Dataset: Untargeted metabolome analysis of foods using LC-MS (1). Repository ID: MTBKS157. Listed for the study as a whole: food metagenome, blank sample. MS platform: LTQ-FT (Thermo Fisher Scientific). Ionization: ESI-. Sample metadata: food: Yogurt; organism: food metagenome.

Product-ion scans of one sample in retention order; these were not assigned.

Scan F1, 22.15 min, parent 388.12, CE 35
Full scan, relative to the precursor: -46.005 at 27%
strong (>30%): 342.275 162.001 161.030 370.147 358.290
medium (5-30%): 340.263 180.108 281.961 343.911 283.270 143.006 255.927 301.060 314.108

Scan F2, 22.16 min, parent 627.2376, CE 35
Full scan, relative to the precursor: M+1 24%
strong (>30%): 609.330
medium (5-30%): 610.436 481.118 224.065 592.256 480.170 238.174 498.051 529.093
weak (<5%): 352.186 384.268

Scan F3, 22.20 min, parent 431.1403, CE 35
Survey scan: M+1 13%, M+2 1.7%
strong (>30%): 160.974 178.939 340.972
medium (5-30%): 262.764 280.978
weak (<5%): 370.952

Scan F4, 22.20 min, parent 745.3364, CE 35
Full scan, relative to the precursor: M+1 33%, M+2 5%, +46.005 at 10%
strong (>30%): 727.344
medium (5-30%): 709.393 581.311 710.386 692.263
weak (<5%): 599.223 612.300 674.349 630.491 594.357

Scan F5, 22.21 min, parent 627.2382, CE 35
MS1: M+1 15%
strong (>30%): 609.358 610.290
medium (5-30%): 480.342 481.337 352.214 238.297 255.268 224.089 384.231 370.224 562.456 256.238 604.464 349.242

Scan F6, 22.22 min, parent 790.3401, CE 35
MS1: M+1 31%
strong (>30%): 746.318
medium (5-30%): 702.439
weak (<5%): 726.423 594.411 682.121 638.543

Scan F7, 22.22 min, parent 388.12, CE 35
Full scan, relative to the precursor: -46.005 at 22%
strong (>30%): 342.050 358.146 370.069 161.065 341.057 161.949
medium (5-30%): 371.099 352.136 179.819 293.202 299.941 264.049 357.279 301.066

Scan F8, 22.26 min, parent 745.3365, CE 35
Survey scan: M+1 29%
strong (>30%): 727.320
medium (5-30%): 709.377 581.276 599.296 710.413
weak (<5%): 692.401 630.398 728.404

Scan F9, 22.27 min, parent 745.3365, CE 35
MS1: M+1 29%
strong (>30%): 728.479
medium (5-30%): 727.357 710.371 582.419 711.504 581.345 600.165 613.317 709.411 693.255
weak (<5%): 599.310 692.342 594.556

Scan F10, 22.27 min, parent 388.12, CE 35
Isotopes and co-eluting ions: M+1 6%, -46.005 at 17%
strong (>30%): 341.950 161.121 161.995 341.267
medium (5-30%): 326.217 358.244 370.069 345.253 344.148 282.135 145.859 324.207
weak (<5%): 130.017 300.061

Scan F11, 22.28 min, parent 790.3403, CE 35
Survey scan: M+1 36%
strong (>30%): 746.411
medium (5-30%): 702.454 682.292
weak (<5%): 726.458 537.102 594.293 772.677 326.383

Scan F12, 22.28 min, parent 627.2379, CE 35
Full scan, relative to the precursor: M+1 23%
strong (>30%): 609.326 481.259 610.358
medium (5-30%): 224.110 352.096 370.273 365.924 463.295 285.043 238.095
weak (<5%): 592.608 506.961 348.389 531.233
